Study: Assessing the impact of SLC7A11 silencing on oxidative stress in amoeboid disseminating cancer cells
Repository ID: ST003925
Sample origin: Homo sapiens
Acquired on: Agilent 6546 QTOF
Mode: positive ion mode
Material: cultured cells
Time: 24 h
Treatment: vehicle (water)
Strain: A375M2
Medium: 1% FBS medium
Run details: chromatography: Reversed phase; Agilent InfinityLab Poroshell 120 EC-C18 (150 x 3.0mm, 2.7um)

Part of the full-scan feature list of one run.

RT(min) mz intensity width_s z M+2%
13.39 440.858 6.4e3 190 - -
13.41 331.213 6.4e3 5 - -
13.42 221.188 8.5e3 11 - -
13.46 338.154 1.5e4 5 - -
13.47 1136.149 6.0e3 15 - -
13.51 289.119 1.3e4 5 - -
13.51 290.115 7.2e3 6 - -
13.52 181.095 6.8e3 5 - -
13.52 229.098 5.7e3 4 - -
13.54 344.133 1.1e4 6 - -
13.56 306.178 1.9e4 6 1 -
13.56 190.084 1.4e4 5 - -
13.57 315.175 1.0e4 10 - -
13.57 282.891 6.6e3 114 - -
13.62 160.041 2.4e4 5 - -
13.62 176.069 1.8e4 5 - -
13.62 114.036 9.8e3 4 - -
13.62 335.102 9.3e3 6 - -
13.62 379.066 7.3e3 4 - -
13.62 198.050 5.5e3 4 - -
13.64 471.303 1.1e4 4 - -
13.66 507.148 3.3e4 5 1 -
13.67 251.101 6.6e3 5 - -
13.69 446.215 1.9e4 5 1 -
13.71 320.158 9.8e3 6 - -
13.74 376.147 7.8e3 5 - -
13.76 459.252 7.3e3 7 - -
13.77 333.248 3.7e4 5 1 -
13.79 298.868 1.1e4 199 - -
13.79 311.266 8.3e3 5 - -
13.79 461.268 6.4e3 16 - -
13.84 197.127 3.2e4 6 1 -
13.84 503.279 6.9e3 9 - -
13.86 172.204 1.2e4 5 - -
13.89 266.170 1.8e4 6 - -
13.89 472.219 7.2e3 12 - -
13.91 450.807 7.3e3 157 - -
13.99 471.216 3.5e4 12 - -
14.01 471.180 1.4e4 6 1 -
14.06 420.207 9.5e3 5 - -
14.06 1208.593 6.7e3 13 - -
14.06 341.155 6.5e3 11 - -
14.07 196.915 5.5e3 49 - -
14.11 229.098 7.9e3 5 - -
14.11 181.096 6.9e3 5 - -
14.11 239.965 6.8e3 142 - -
14.16 263.123 7.0e3 6 - -
14.17 456.824 8.5e3 230 - -
14.22 462.839 5.6e3 144 - -
14.26 447.289 2.1e4 16 1 -
14.27 200.236 8.4e3 6 - -
14.27 202.215 5.5e3 5 - -
14.37 496.336 1.1e4 49 - -
14.39 536.279 2.0e4 5 1 -
14.39 304.297 1.5e4 14 1 -
14.39 514.298 6.6e3 4 - -
14.41 304.885 8.2e3 221 - -
14.44 589.449 1.7e4 5 1 -
14.44 360.271 1.2e4 5 - -
14.44 418.876 7.2e3 142 - -
14.46 326.866 7.8e3 208 - -
14.46 611.431 6.6e3 4 - -
14.46 235.129 6.5e3 9 - -
14.52 366.140 2.7e4 4 1 -
14.52 393.113 6.3e3 5 - -
14.54 553.386 3.3e4 7 1 14
14.54 332.598 2.8e4 6 2 -
14.54 1273.457 2.7e4 4 1 35
14.54 710.192 2.1e4 6 1 -
14.54 481.168 1.7e4 6 1 -
14.54 840.150 1.6e4 6 1 -
14.54 716.209 1.2e4 5 - -
14.54 846.166 1.1e4 6 1 -
14.54 323.592 1.0e4 6 - -
14.54 694.215 8.8e3 6 1 -
14.54 471.216 8.2e3 6 - -
14.54 862.133 7.7e3 6 1 -
14.54 824.180 7.6e3 6 - -
14.54 778.179 5.7e3 5 - -
14.54 569.357 5.6e3 6 - -
14.56 336.176 1.2e4 5 - -
14.57 518.318 7.4e3 47 - -
14.57 281.097 7.3e3 6 - -
14.59 455.185 1.5e4 5 - -
14.61 279.130 3.3e4 5 1 -
14.64 299.108 6.5e3 6 - -
14.66 539.150 1.5e4 5 - -
14.66 242.915 1.1e4 288 - -
14.66 501.195 9.5e3 5 1 -
14.67 368.325 6.3e3 5 - -
14.71 258.880 9.3e3 221 - -
14.71 373.216 7.6e3 11 - -
14.71 213.144 6.4e3 6 - -
14.72 349.182 6.0e3 12 - -
14.74 214.926 7.3e3 8 - -
14.76 212.117 1.7e4 5 - -
14.79 329.350 7.6e3 9 - -
14.81 147.079 1.7e4 5 - -
14.81 119.084 7.7e3 4 - -
14.81 191.105 7.6e3 5 - -
